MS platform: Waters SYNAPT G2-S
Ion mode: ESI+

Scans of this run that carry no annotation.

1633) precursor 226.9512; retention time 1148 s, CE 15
107.9914 100
116.9113 44
156.8884 86
215.9594 39

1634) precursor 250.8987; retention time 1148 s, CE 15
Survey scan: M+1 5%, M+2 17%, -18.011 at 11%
120.0790 46
128.8730 100
131.1025 51
132.9058 97
149.9096 100

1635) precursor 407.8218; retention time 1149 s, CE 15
111.9146 29
140.0674 40
202.8363 37
235.8743 57
261.8376 25
264.8011 25
266.7941 33
275.8235 34
298.8463 40
303.7824 44
326.8045 100
328.0286 25
363.8116 31
371.3009 47

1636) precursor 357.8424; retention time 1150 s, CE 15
205.2337 55
206.9010 53
248.8281 52
256.8391 56
267.8437 72
270.9789 55
272.8470 67
284.8022 100
285.8652 93
293.8267 59
295.8606 60
315.8452 52
318.8038 78
321.8315 55

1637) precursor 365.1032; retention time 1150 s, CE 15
105.0008 68
171.8552 89
202.8547 73
206.8864 78
233.8618 100
259.8027 70
274.8542 73
290.8379 70
306.8056 92
312.7990 84
321.8826 70
329.8398 73
330.7652 70
349.8904 76

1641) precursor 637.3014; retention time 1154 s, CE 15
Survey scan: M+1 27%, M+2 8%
144.9303 51
162.0168 100
228.9976 57
298.8417 59
366.9320 67
410.7955 59
476.7658 53
480.6525 57
486.6553 55
524.8085 59
535.1227 84
562.0827 57
581.6759 63
590.6130 65

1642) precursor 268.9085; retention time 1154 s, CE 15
136.9024 34
157.1432 42
164.9247 38
169.8623 34
171.8569 38
183.8367 80
190.8709 64
192.8736 54
193.9648 76
209.8727 94
210.0521 52
211.1192 34
233.8585 32
261.7064 100

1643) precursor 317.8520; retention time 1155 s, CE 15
113.8699 55
116.9338 85
128.8763 56
158.1150 78
216.8290 100
217.8643 59
220.8852 80
231.8338 56
232.8244 59
233.8335 49
237.9369 49
238.8378 93
263.8705 51
280.8427 51

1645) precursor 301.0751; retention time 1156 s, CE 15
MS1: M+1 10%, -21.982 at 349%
103.9411 100
112.9204 45
161.1303 45
162.0955 64
172.8606 40
173.8880 36
204.8333 36
209.8728 52
210.8861 43
226.8705 39
238.8922 55
240.8890 90
268.9106 48
284.8776 57

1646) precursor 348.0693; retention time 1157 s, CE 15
136.0621 100
170.8949 18
202.8394 16
204.8333 75
205.8323 30
206.8262 14
206.8337 15
217.8664 12
228.8472 12
248.8230 18
266.8251 17
266.8341 27
275.8091 18
286.7951 12

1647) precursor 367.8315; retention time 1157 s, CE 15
111.0406 52
151.9920 59
165.9880 60
170.9039 64
251.8427 90
256.8505 100
260.7972 47
262.8566 50
277.8123 47
289.8401 57
290.8478 50
327.8131 95
333.8217 90
354.1985 52

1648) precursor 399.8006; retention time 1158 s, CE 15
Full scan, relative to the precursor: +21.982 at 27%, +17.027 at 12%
188.8560 94
231.8760 68
240.8769 100
253.7947 84
254.8447 94
256.8434 64
264.8488 66
268.8821 86
280.7922 80
294.8044 66
307.1448 68
311.8451 96
320.7545 84
321.7571 66

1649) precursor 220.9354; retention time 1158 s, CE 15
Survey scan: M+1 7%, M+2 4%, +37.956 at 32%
133.9118 100
170.0233 28

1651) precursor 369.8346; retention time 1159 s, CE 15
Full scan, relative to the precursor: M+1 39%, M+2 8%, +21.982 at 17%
137.0242 50
142.9142 67
195.0926 62
206.8997 55
236.0225 52
238.8906 62
264.7955 100
282.8063 53
284.8778 57
285.8136 52
300.9070 98
304.8113 53
309.7968 78
339.7984 93

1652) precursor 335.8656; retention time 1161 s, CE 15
112.9250 42
119.0466 55
127.0729 83
171.8586 40
187.8275 43
188.8362 43
204.8338 81
222.8450 100
231.1379 70
232.8334 68
233.0136 43
261.8443 94
272.8507 62
325.7709 45

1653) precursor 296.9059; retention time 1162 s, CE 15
133.9833 24
148.0862 14
171.8597 100
172.8577 13
173.8736 14
189.8681 17
189.8739 12
190.8477 16
209.8719 74
217.8618 29
223.8313 12
227.8845 14
250.8401 12
257.8725 18

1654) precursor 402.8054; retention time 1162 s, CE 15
188.8638 44
211.8877 53
218.9928 46
237.8413 75
248.9265 44
277.8262 46
280.8118 44
295.0314 46
302.1006 44
315.8492 71
320.7542 100
326.7999 75
367.8305 65
388.8439 74

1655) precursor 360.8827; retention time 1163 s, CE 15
129.9036 87
152.0557 70
160.0501 63
172.8969 55
204.9020 74
206.9001 64
224.9111 83
229.8330 70
244.8674 100
274.8986 64
277.8420 66
279.8480 70
289.9740 51
341.0813 66

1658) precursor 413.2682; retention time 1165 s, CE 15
136.0591 54
142.9494 55
197.8928 73
215.7893 100
245.7689 55
265.8100 73
280.8837 58
290.1229 65
305.7890 63
312.7942 76
336.7946 49
359.7980 52
369.8248 56
407.1476 52

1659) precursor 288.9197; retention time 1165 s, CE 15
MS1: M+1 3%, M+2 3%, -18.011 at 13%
128.8747 81
132.9031 66
148.0663 71
158.9296 53
168.9208 46
172.8586 55
180.8605 50
194.8789 68
210.8712 61
210.8785 42
212.8730 100
218.2316 72
225.8567 65
229.8776 63

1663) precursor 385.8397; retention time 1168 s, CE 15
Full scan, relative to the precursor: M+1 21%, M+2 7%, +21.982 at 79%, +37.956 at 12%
122.9507 53
192.8614 44
218.8226 53
233.8094 44
244.8400 44
246.8674 42
264.7998 42
277.8307 75
282.8283 45
301.7900 66
318.8236 39
325.7940 47
330.8061 48
372.2696 100

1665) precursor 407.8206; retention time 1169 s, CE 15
233.0070 28
259.7571 38
264.8009 76
277.8355 32
287.8158 39
292.9044 35
298.8096 100
317.8409 39
323.8304 31
327.7992 67
329.8558 30
334.8101 27
348.8204 29
351.7608 28

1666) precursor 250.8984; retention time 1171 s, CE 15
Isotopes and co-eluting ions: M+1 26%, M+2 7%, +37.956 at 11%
123.0414 43
135.0830 32
146.9991 32
149.9057 61
149.9140 70
176.0417 48
178.0890 100
180.9295 48
189.1252 45
195.9360 36
196.0620 43
210.0206 77
221.0932 64

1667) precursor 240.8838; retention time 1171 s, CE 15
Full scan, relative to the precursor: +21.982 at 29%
135.6239 89
172.8592 78
180.9060 100

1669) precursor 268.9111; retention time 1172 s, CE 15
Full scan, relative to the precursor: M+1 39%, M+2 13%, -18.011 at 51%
127.8861 34
133.8797 46
187.8510 26
189.8683 40
191.9822 37
192.8722 40
206.9155 29
209.8770 100
211.8858 35
212.8680 30
228.2541 29
232.9010 33
248.8177 30
252.9390 37

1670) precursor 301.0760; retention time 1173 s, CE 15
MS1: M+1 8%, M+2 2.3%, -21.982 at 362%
117.0709 82
132.9009 87
163.1144 79
165.0320 78
175.9301 100
182.7980 97
182.8631 63
205.8880 68
206.0315 68
210.8845 79
211.8843 97
247.8242 82
253.8879 89
285.8237 63

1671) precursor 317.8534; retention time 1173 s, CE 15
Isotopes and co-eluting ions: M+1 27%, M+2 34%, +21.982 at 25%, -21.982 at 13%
110.0736 83
132.9009 38
135.9432 39
186.8429 52
199.8355 41
216.8822 39
229.9942 36
230.8801 100
234.8335 38
236.8641 81
240.8245 62
252.8561 52
284.8840 65
298.2754 46

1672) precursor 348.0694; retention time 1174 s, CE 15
136.0621 100
182.8247 19
202.8389 23
204.8301 19
204.8365 82
214.9182 20
222.8452 40
241.8441 19
249.8374 30
265.8262 18
266.8304 49
274.8470 16
289.0643 14
312.8344 15

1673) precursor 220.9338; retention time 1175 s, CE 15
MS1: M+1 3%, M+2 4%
122.9503 47
132.9047 44
134.9131 47
178.0947 100

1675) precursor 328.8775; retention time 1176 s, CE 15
159.8670 31
197.0183 42
197.8528 28
217.8464 71
232.8350 35
233.8291 25
233.8417 28
249.8271 68
249.8343 100
250.8306 28
271.8336 27
286.0588 29
287.8512 90
289.8531 31

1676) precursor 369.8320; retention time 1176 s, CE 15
137.0466 50
147.9810 100
171.8584 57
171.9090 57
172.8894 48
184.0146 48
228.7909 55
234.2396 59
247.8071 74
250.8286 50
265.8313 97
311.7877 71
316.0198 57
316.8053 60

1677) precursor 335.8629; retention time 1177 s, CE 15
128.9089 34
169.8598 41
176.0272 29
187.8721 22
188.8275 21
196.0860 29
206.8996 100
225.8970 37
250.9070 39
254.8452 32
261.0461 34
275.8589 23
299.8406 29
318.8586 27

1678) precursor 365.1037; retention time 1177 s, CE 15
175.9152 50
209.8709 52
211.8529 80
237.8745 57
242.8742 53
249.8477 70
257.8032 83
281.8551 48
284.0573 53
289.7954 52
289.8331 60
301.8530 82
311.8379 53
313.7875 100

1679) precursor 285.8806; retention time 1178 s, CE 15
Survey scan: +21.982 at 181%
139.1200 7
202.0530 10
202.9139 10
209.8732 100
210.8674 8
210.8744 15
211.8743 8
212.8744 11
213.2589 11
213.8641 8
223.1110 8
227.8849 43
252.9668 13
268.9087 15

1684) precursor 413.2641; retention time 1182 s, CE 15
151.9736 37
190.8241 38
244.7941 42
251.8180 40
261.7776 58
265.8058 38
285.8157 42
291.3526 55
304.7806 36
327.8083 45
329.8140 80
336.7745 61
336.8121 39
355.8095 100

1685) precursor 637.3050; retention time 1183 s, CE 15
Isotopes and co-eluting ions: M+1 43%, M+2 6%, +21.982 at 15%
152.0099 54
158.9679 57
186.9077 48
345.8063 57
384.7318 100
403.0353 65
412.7881 50
435.3679 57
442.6899 85
490.8156 80
524.7171 52
533.7174 50
573.6641 50
575.6988 61

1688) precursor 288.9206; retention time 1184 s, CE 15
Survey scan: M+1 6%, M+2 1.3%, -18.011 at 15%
131.8724 42
134.8924 82
144.8679 88
172.8618 93
177.0697 65
188.8817 49
196.8671 45
209.8732 86
212.8839 46
229.8758 44
230.8344 54
242.8777 67
257.0288 100
270.8722 44

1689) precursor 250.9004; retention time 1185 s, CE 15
132.9009 67
143.9931 36
151.9007 51
167.9237 51
172.8639 33
189.9844 100
194.9093 44
214.8653 53

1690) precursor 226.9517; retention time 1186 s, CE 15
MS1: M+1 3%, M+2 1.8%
132.9040 29
149.9043 25
165.0605 35
190.9328 100

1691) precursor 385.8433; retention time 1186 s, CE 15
174.8931 96
206.8231 85
224.8493 69
233.8511 78
256.8480 69
267.8412 63
276.9619 54
279.8077 67
280.8431 69
294.0260 63
294.8364 91
302.8226 54
350.8478 100
370.9513 54

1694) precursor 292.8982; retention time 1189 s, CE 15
103.8505 38
134.9262 47
144.0948 48
158.1081 43
165.8663 41
184.8818 48
188.8638 40
209.1285 40
225.1050 36
235.8161 100
251.8417 43
259.9003 41
263.1707 41
266.0516 53

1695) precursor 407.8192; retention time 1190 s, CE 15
128.8700 48
206.8368 29
232.8506 31
255.8111 28
264.8021 52
268.0686 43
274.8470 34
279.8266 31
282.8108 40
295.8424 34
298.8036 100
315.1115 28
316.8155 31
326.7997 93

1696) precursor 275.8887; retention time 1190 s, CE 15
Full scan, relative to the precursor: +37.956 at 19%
145.0176 3
154.0786 3
171.0353 7
171.0397 5
172.8591 5
173.0506 14
177.9046 3
183.0396 3
201.0463 100
202.0521 4

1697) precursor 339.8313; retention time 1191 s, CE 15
136.0595 78
176.8924 50
200.8938 45
202.8387 53
202.8911 45
218.8876 90
223.8255 42
232.8150 65
234.8660 57
253.8440 100
265.8420 67
278.8325 47
282.8466 88
322.8792 57

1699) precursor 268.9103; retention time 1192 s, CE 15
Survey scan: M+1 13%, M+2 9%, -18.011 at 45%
123.8706 100
130.9613 52
131.8604 64
162.9301 80
190.8905 46
204.9040 70
210.8773 64
211.8819 84
212.8825 76
213.8832 48
227.8826 60
245.8976 58
250.8806 68
261.2877 74

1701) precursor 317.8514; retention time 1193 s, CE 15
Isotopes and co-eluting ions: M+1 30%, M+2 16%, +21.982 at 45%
105.0679 60
148.0627 79
168.9243 67
171.8759 44
183.8247 60
193.8393 47
198.9047 44
206.8219 51
223.8361 74
230.8368 79
239.8251 70
274.8049 100
278.8587 47
296.8650 44

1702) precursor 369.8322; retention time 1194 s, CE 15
149.9299 64
198.9441 96
214.8861 100
214.9230 60
237.8087 51
237.9957 83
248.8291 51
256.8538 74
272.7798 96
278.8287 51
304.8645 55
307.8293 64
322.8438 72
324.8702 74

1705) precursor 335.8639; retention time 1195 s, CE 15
141.1012 82
164.9337 86
171.8614 61
188.8379 68
190.8741 86
203.8851 75
204.8403 95
206.8985 64
209.8790 75
261.0504 70
261.8519 100
271.8481 64
271.8847 79
293.9224 70

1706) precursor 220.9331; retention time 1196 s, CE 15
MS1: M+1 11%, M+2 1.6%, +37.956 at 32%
111.8892 40
132.9135 45
174.8763 100

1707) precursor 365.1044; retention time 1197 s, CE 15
212.8480 52
231.8312 76
241.7904 95
243.8091 100
249.8506 59
250.8782 41
256.8010 54
269.8402 57
271.9099 46
276.2637 65
287.1909 71
289.8288 44
289.9602 46
343.0159 44

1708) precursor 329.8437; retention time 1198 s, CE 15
116.1045 31
132.9053 30
167.0928 32
190.8301 33
196.8781 49
208.8445 50
212.8679 42
221.8156 36
232.8329 50
249.8329 100
252.8425 34
287.8506 60
289.8399 31
294.8698 34

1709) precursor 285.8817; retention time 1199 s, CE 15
118.9298 23
154.0736 20
196.0950 21
199.8335 23
206.0391 21
209.8719 100
209.8770 83
210.8781 66
211.8430 32
212.8712 33
225.8914 24
227.8846 58
229.8682 28
235.9401 49

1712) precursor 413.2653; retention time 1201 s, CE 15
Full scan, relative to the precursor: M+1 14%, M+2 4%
160.8446 40
202.8984 40
204.8327 100
210.8496 33
217.1987 28
218.8952 34
238.9695 42
239.8075 30
298.8083 28
354.7601 31
355.8026 68
357.7611 52
359.7520 29
369.7633 38

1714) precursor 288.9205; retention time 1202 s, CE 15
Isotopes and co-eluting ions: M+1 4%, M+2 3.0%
142.8706 76
150.9161 51
164.9878 88
175.8795 63
187.8891 64
194.8613 65
202.8959 50
204.8314 44
211.8711 73
212.8687 100
214.8815 61
218.8640 44
229.8715 49
230.8766 78

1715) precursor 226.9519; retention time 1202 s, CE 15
110.4214 46
132.9045 100
151.9044 32
169.8706 42

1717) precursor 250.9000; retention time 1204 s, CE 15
112.9899 89
132.9038 42
136.0584 53
136.9168 70
149.9034 100
149.9080 92
150.8570 50
150.9129 67
153.9196 95
160.9077 56
178.9124 61
195.1087 78
203.9208 53
211.8742 53

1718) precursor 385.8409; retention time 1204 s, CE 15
125.0597 45
184.8932 55
204.8863 39
226.8295 51
274.8288 40
277.8378 60
284.7906 36
296.3023 44
299.8090 100
311.8369 40
312.2817 38
322.8084 47
349.8272 59
377.7677 64

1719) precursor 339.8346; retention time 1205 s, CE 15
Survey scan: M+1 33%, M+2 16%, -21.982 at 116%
132.9084 51
151.9133 42
174.9003 61
180.8617 42
202.1954 39
204.8289 46
204.8394 54
206.8241 59
212.1129 46
216.8556 100
225.9227 66
235.8743 61
276.8226 63
282.7943 69

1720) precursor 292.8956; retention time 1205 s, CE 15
111.0515 62
154.9131 50
156.8941 54
191.8695 52
199.0287 69
209.8732 92
210.8809 62
211.8893 71
216.8777 81
217.8618 75
227.8847 100
229.8422 52
232.8708 52
254.8053 69

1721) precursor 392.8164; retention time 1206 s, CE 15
146.0613 59
206.8262 67
224.9115 48
228.8498 100
229.8251 57
237.8687 54
238.8682 44
240.8855 46
246.8068 68
310.8016 56
330.8210 51
334.7880 49
345.2497 70
370.2594 76

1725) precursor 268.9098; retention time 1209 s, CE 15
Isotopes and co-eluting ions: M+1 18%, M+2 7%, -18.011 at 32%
134.8885 45
171.8611 100
174.9153 65
187.8865 62
189.8652 55
192.8749 45
193.1071 60
204.9035 55
206.9027 75
211.8821 58
222.8804 58
228.8850 67
229.8945 67
233.8517 62

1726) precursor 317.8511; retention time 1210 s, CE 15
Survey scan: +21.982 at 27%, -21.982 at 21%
116.9308 80
132.9058 58
149.0665 68
153.0744 84
156.8883 75
180.8640 45
184.8902 68
185.9019 77
192.8636 48
196.8394 100
202.8205 47
248.8885 68
277.9345 77
302.8989 55

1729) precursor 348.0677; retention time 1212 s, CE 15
136.0613 58
137.0667 66
141.1532 26
148.0644 33
177.9082 45
201.8292 28
201.8363 28
204.8300 88
204.8360 100
248.8247 33
249.8338 31
266.8269 62
267.8197 34
308.8863 27

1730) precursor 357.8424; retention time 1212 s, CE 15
114.0475 89
154.0473 65
190.8331 58
198.8795 77
216.9272 85
218.8715 60
220.8875 68
224.8322 78
224.8456 77
224.9134 71
271.8441 56
277.8331 100
284.7960 63
321.8248 58

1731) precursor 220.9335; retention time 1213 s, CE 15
107.0704 36
126.9793 43
133.9058 42
133.9114 100
143.9058 84
152.9038 50
174.9139 67
178.9113 36

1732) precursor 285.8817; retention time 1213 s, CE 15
130.9094 9
164.0761 16
180.9325 15
192.8733 10
194.9368 10
209.8735 100
210.8703 15
210.8761 57
214.8190 19
227.8840 34
228.8785 12
229.8760 30
229.9144 10
250.8959 21

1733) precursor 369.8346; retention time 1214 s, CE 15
156.8889 55
174.8867 45
196.8922 37
227.7904 41
232.9033 42
238.8714 46
270.8468 38
275.8297 78
282.8465 41
285.1018 45
307.8014 39
310.3042 45
310.8035 100
333.8133 70

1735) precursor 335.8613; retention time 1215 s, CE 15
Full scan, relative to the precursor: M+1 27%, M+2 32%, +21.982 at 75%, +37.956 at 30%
131.0138 81
158.0214 70
168.0665 58
172.9629 100
203.8374 89
206.9006 71
229.8070 77
231.0698 65
254.8791 84
257.8529 65
270.9281 58
278.7885 68
328.1232 82
332.0043 58

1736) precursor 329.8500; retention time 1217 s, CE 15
116.1080 86
157.9142 60
184.8504 60
187.1110 75
212.8699 79
218.8384 46
232.8267 72
240.8719 49
250.8191 72
262.8782 65
274.8463 54
287.8563 53
301.1005 100
314.9560 46

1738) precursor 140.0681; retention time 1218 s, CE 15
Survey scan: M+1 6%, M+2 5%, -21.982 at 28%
106.6705 100

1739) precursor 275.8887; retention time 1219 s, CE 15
133.0226 2
134.0284 3
153.0718 6
154.0802 4
171.0353 8
173.0506 14
173.0550 8
183.0307 2
183.0373 3
195.0962 2
198.8625 3
201.0456 100
202.0488 10
219.0568 3

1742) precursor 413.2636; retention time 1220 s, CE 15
161.8718 23
164.0535 28
246.9841 22
264.7994 29
264.8192 27
265.8056 100
281.8022 24
300.8264 29
317.2858 24
325.8428 27
354.8057 28
355.8101 29
356.7839 25
370.8871 28

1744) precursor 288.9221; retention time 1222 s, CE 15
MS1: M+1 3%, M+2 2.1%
123.0593 53
142.8698 72
156.8915 60
195.8869 58
200.8337 52
200.8828 65
202.8904 100
207.1843 63
210.8719 72
211.8702 63
224.9005 77
232.9033 58
254.8471 58
256.7819 70

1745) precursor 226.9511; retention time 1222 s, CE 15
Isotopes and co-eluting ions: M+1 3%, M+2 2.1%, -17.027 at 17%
145.3417 100
149.9115 32
155.0873 40
162.6594 45

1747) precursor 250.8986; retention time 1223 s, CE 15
129.9150 18
132.9043 100
132.9159 20
144.0502 13
148.9277 13
150.9120 36
151.9213 42
152.9121 15
157.8786 15
164.8143 25
176.1299 18
180.0565 18
208.8295 14
230.8899 14

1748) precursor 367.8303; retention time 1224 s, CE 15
140.9084 55
186.0896 57
204.8312 100
204.9068 57
216.8503 64
238.8681 52
245.8011 55
246.8582 52
254.8368 64
273.1104 48
285.8241 62
287.8434 48
289.7990 84
291.8438 59

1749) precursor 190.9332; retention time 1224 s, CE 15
134.8932 84
135.0422 100
138.0620 65
142.8378 41

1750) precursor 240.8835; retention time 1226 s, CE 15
102.9926 100
111.9308 61
132.9008 68
141.8785 55
156.9000 61
182.1189 39

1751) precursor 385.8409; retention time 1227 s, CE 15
113.0620 65
186.9190 78
194.9117 85
222.9028 76
222.9100 89
255.8559 59
262.8003 61
273.8563 100
282.7981 89
286.7992 96
288.3136 78
309.8007 63
326.8468 74
330.8208 80

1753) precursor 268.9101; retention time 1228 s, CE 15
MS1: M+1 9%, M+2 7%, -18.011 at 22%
155.0791 62
156.8864 46
160.9208 96
161.9596 34
176.9090 70
192.8695 98
202.0567 36
209.8716 50
210.8676 46
210.8827 84
212.8838 44
215.8371 54
222.8845 100
226.9169 36

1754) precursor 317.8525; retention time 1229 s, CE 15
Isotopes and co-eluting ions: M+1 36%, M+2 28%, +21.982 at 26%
105.9634 60
116.9313 100
132.9064 57
143.1183 36
170.8692 43
173.0645 49
173.8526 74
198.9215 50
217.0139 37
218.8240 37
230.8808 34
233.8400 43
255.8494 33
262.8605 49

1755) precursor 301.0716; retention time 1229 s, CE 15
111.9580 67
118.9411 60
123.0450 53
132.9033 53
133.1368 63
145.0276 70
145.0434 55
155.8774 60
197.8526 100
209.8684 54
209.8746 96
216.8369 60
238.8678 84
242.8813 63

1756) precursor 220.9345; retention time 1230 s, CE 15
124.9165 82
138.9170 77
156.8724 99
174.8770 100

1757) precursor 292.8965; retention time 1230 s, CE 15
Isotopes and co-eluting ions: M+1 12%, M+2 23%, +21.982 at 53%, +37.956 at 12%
131.8622 45
131.9005 74
134.9063 92
184.8883 49
202.8293 60
214.8622 51
216.8660 55
222.8363 64
228.9346 77
234.8318 79
251.8296 66
255.8786 100
259.8221 43
273.1357 75

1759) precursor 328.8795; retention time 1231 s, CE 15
167.8542 58
188.8382 71
193.8176 75
208.8438 62
217.8625 83
232.8250 88
247.1892 49
249.8242 69
249.8311 64
270.8431 100
284.0923 62
287.8522 93
288.8584 49
295.8787 65

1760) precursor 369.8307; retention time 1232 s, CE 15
100.9715 71
109.0797 71
196.9191 62
203.8278 73
217.8519 73
228.8446 62
244.9028 88
264.1294 79
271.8453 73
279.8068 85
281.1179 63
285.8620 100
303.8528 63
313.8284 92

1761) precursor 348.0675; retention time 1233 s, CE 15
136.0588 35
136.0640 43
173.8853 29
204.8335 100
205.8363 28
206.8323 19
209.8732 23
240.8549 18
251.8240 27
266.8333 41
269.7688 19
271.7844 20
283.8287 18
294.8224 21

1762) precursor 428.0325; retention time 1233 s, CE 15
119.0382 100
130.0640 53
136.0588 63
137.0595 48
174.0868 59
212.8823 61
226.2139 57
295.6758 53
297.8072 63
310.7926 46
325.8117 86
339.8738 43
340.7715 56
348.8153 63

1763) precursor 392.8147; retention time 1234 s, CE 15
188.8565 59
189.9766 43
212.8236 54
217.8708 100
240.8795 44
256.8498 60
258.8256 42
260.7926 52
265.8026 51
287.7545 50
306.9401 43
316.7740 47
328.0558 44
376.8431 56

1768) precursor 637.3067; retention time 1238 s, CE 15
219.0829 71
366.7332 44
386.8036 47
415.7596 48
424.2800 67
449.7584 41
463.6892 39
483.7629 45
494.2444 47
494.7743 47
569.6459 100
570.7324 56
572.6889 39
584.1666 41

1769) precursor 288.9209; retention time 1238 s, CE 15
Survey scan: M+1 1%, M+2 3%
132.9043 100
154.9465 21
174.9006 20
210.8764 30
215.0998 24
217.8578 42
224.7969 49
224.9196 23
229.8728 81
229.8771 35
230.8832 23
232.8893 21
243.8593 35
245.8909 23
